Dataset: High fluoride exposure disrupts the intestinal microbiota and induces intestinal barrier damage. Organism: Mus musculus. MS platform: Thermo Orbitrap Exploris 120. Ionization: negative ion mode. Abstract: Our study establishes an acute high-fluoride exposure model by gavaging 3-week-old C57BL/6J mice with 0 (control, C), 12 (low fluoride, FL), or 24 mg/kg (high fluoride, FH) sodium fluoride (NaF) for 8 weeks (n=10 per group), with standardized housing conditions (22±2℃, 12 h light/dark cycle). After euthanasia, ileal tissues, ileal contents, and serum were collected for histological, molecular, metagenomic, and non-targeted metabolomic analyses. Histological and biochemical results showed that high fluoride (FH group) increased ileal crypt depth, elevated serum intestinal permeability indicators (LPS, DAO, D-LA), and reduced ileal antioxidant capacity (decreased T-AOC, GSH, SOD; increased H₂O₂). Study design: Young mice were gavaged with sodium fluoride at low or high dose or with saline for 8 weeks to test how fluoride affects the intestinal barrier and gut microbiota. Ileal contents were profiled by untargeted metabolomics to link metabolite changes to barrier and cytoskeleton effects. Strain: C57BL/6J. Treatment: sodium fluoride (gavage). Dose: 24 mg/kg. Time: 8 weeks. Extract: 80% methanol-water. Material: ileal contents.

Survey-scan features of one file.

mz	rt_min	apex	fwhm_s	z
356.1196	3.30	5.6e5	2	1
280.0821	3.30	6.4e5	2	1
316.0585	3.30	5.5e5	2	1
314.1352	3.30	5.1e5	2	-
242.0488	3.30	4.3e5	3	-
425.1653	3.30	4.0e5	2	-
370.1610	3.30	3.9e5	3	-
284.1247	3.31	2.1e6	2	1
252.0873	3.31	1.9e6	2	1
138.0558	3.31	6.0e5	2	-
255.0328	3.31	4.8e5	3	-
286.1767	3.31	1.4e6	2	1
172.9910	3.31	8.9e5	6	-
509.1341	3.31	8.6e5	2	1
503.1778	3.31	4.8e5	2	1
182.0455	3.31	4.7e5	2	-
365.1445	3.32	1.7e6	2	1
265.0747	3.32	8.4e5	4	1
389.1792	3.32	8.0e5	6	1
431.1187	3.32	2.6e6	2	1
75.0086	3.32	1.5e6	7	-
554.2823	3.32	1.4e6	4	1
300.0178	3.32	6.9e5	4	1
410.0940	3.32	6.2e5	3	1
243.1709	3.32	6.2e5	2	1
260.1036	3.32	4.5e5	2	1
336.0719	3.33	1.7e6	2	1
261.0876	3.33	4.4e5	2	1
382.1135	3.33	1.1e6	2	1
447.1137	3.33	7.6e5	2	1
487.1488	3.33	4.5e5	2	1
220.0646	3.34	8.9e5	2	1
342.1662	3.34	4.4e5	3	1
269.0661	3.34	1.9e6	2	1
524.2720	3.34	8.7e5	3	1
387.1288	3.34	4.0e5	4	-
399.1875	3.35	9.4e5	3	1
537.1816	3.35	6.8e5	2	1
193.0537	3.35	6.2e5	4	1
269.0410	3.36	3.0e6	2	1
242.0221	3.36	2.8e6	2	1
413.0983	3.36	9.5e5	2	1
162.0557	3.36	3.9e5	2	-
366.8866	3.36	7.5e5	3	1
422.1562	3.37	1.3e6	2	1
391.1233	3.37	8.3e5	2	1
431.0824	3.37	4.5e5	3	1
517.2141	3.37	4.0e5	2	1
425.1015	3.37	3.1e6	3	1
286.1767	3.37	4.5e5	2	1
397.0987	3.38	1.4e6	2	1
246.0978	3.38	4.1e5	2	-
328.1507	3.38	4.0e5	2	-
537.3076	3.38	3.9e5	2	1
514.1561	3.38	9.8e5	2	1
417.1759	3.38	6.8e5	3	1
275.0226	3.38	5.1e5	4	1
628.3303	3.38	4.8e5	2	1
349.0952	3.38	4.6e5	3	-
242.9964	3.39	1.9e6	4	1
333.0280	3.39	1.8e6	3	1
347.0435	3.39	6.0e5	3	1
188.0925	3.39	1.6e6	2	1
557.1076	3.39	1.1e6	3	-
356.1817	3.39	6.2e5	3	1
337.1498	3.39	5.6e5	2	1
241.1189	3.39	5.5e5	2	1
313.0856	3.39	4.0e5	3	-
470.2612	3.40	5.5e5	2	1
187.8606	3.40	5.0e5	12	-
335.1162	3.40	5.0e5	3	-
405.2122	3.40	5.7e5	3	1
162.8387	3.41	9.7e5	9	-
435.1287	3.41	9.4e5	2	1
203.0920	3.41	4.5e5	2	-
342.1184	3.41	4.4e5	2	1
253.1077	3.41	4.2e5	2	-
252.0872	3.41	1.3e6	2	1
519.1135	3.41	9.5e5	2	1
300.1348	3.41	4.7e5	2	1
243.1709	3.41	4.1e5	3	1
308.0770	3.42	1.9e6	3	1
75.0086	3.42	1.5e6	2	-
529.1917	3.42	8.4e5	2	1
555.2207	3.42	6.9e5	2	1
511.0546	3.42	5.9e5	4	-
519.2435	3.42	5.4e5	2	1
582.2392	3.42	4.4e5	2	1
421.1356	3.42	1.2e6	2	1
258.9913	3.43	7.1e5	4	1
193.0501	3.43	6.2e5	4	1
358.1973	3.43	4.9e5	2	-
308.0980	3.43	1.4e6	2	-
415.1601	3.43	1.4e6	2	1
349.1131	3.43	1.1e6	3	1
377.1377	3.43	8.3e5	2	1
433.1126	3.43	7.7e5	3	1
246.0978	3.43	5.0e5	2	-
403.1964	3.44	3.0e6	3	1
220.0611	3.44	2.9e6	2	1
359.1701	3.44	7.7e5	2	1
239.9967	3.44	6.5e5	4	1
541.1121	3.44	4.0e5	3	1
245.0120	3.44	3.3e6	4	1
755.2028	3.44	6.8e5	2	1
222.0764	3.44	4.9e5	2	-
238.1080	3.45	5.5e5	2	1
318.1092	3.45	5.2e5	2	1
344.1817	3.45	4.8e5	2	1
339.1109	3.45	4.8e5	4	-
371.0966	3.45	4.7e5	2	-
389.1808	3.45	2.2e6	2	1
87.0086	3.45	1.7e6	3	-
401.1560	3.45	1.2e6	2	1
323.1243	3.45	6.6e5	2	1
587.2337	3.45	1.6e6	2	1
261.0876	3.45	1.2e6	3	1
338.0875	3.45	6.9e5	2	1
293.1138	3.45	5.2e5	7	-
397.2446	3.45	4.4e5	2	1
351.0680	3.46	2.3e6	2	1
449.1081	3.46	8.8e5	2	1
463.0874	3.46	4.4e5	2	1
563.2336	3.46	3.3e6	2	1
425.1015	3.46	1.8e6	3	1
399.1652	3.46	1.7e6	3	1
160.8417	3.46	1.1e6	9	-
553.2051	3.46	8.2e5	2	1
465.1428	3.46	5.9e5	3	1
517.2278	3.46	5.8e5	2	1
580.2239	3.46	4.7e5	2	1
431.1915	3.47	1.5e6	3	1
469.1916	3.47	5.1e5	4	1
467.1582	3.47	4.0e5	3	-
431.0976	3.47	3.9e5	2	-
241.1189	3.47	1.6e6	2	1
287.1242	3.47	1.1e6	2	1
404.1906	3.47	8.0e5	2	-
195.8105	3.47	6.3e5	4	-
433.2075	3.47	6.2e5	3	1
199.8046	3.47	3.9e5	4	-
253.0171	3.48	8.3e5	3	1
197.8076	3.48	8.0e5	4	-
593.1499	3.48	7.3e5	3	-
112.9854	3.48	7.2e5	81	-
243.1709	3.48	5.8e5	2	1
215.0015	3.48	4.9e5	8	-
405.2121	3.48	7.5e5	2	1
412.1095	3.49	1.2e6	2	1
504.1137	3.49	4.6e5	2	1
565.2130	3.49	2.9e6	2	1
319.1393	3.49	2.8e6	2	1
259.0753	3.49	1.4e6	2	1
178.0506	3.49	9.7e5	2	-
361.1394	3.49	7.6e5	3	1
557.2935	3.49	4.6e5	2	1
241.1077	3.50	8.0e5	2	1
363.1583	3.50	4.8e5	2	-
387.1652	3.50	2.0e6	2	1
491.2655	3.50	1.1e6	2	1
482.2249	3.50	4.7e5	3	1
321.1550	3.50	4.0e5	4	-
227.1284	3.51	2.3e6	2	1
537.2711	3.51	9.9e5	2	1
262.0131	3.51	7.8e5	4	2
165.0189	3.51	1.7e6	15	1
365.1809	3.51	1.0e6	2	1
397.1857	3.51	1.0e6	3	1
440.2508	3.51	6.4e5	2	1
679.2609	3.51	6.0e5	2	1
278.1061	3.51	5.1e5	3	-
378.1583	3.51	4.7e5	3	-
404.1908	3.52	2.1e6	2	1
370.0677	3.52	4.0e5	3	-
708.1275	3.52	1.2e6	2	1
397.1143	3.52	5.1e5	3	1
273.0909	3.52	4.4e5	3	-
877.2032	3.52	4.0e5	2	-
309.1006	3.53	1.9e6	5	1
447.1539	3.53	1.5e6	2	1
483.0956	3.53	1.4e6	3	-
478.0986	3.53	7.0e5	3	1
517.0999	3.53	5.0e5	3	1
352.1422	3.53	4.8e5	3	-
925.2070	3.53	2.1e6	2	1
451.0792	3.53	1.5e6	3	1
253.0512	3.53	7.6e5	2	1
845.1920	3.53	6.7e5	2	1
859.1714	3.53	5.6e5	2	1
402.0051	3.53	5.4e5	3	-
541.2639	3.53	5.0e5	3	1
561.2537	3.53	4.3e5	3	1
473.1661	3.53	4.2e5	3	-
609.1449	3.53	3.3e6	2	1
281.1388	3.53	1.5e6	2	1
465.0586	3.53	9.2e5	3	1
203.0920	3.53	5.6e5	2	-
499.2540	3.53	5.6e5	2	-
250.0715	3.54	2.5e6	2	1
605.2438	3.54	2.5e6	2	1
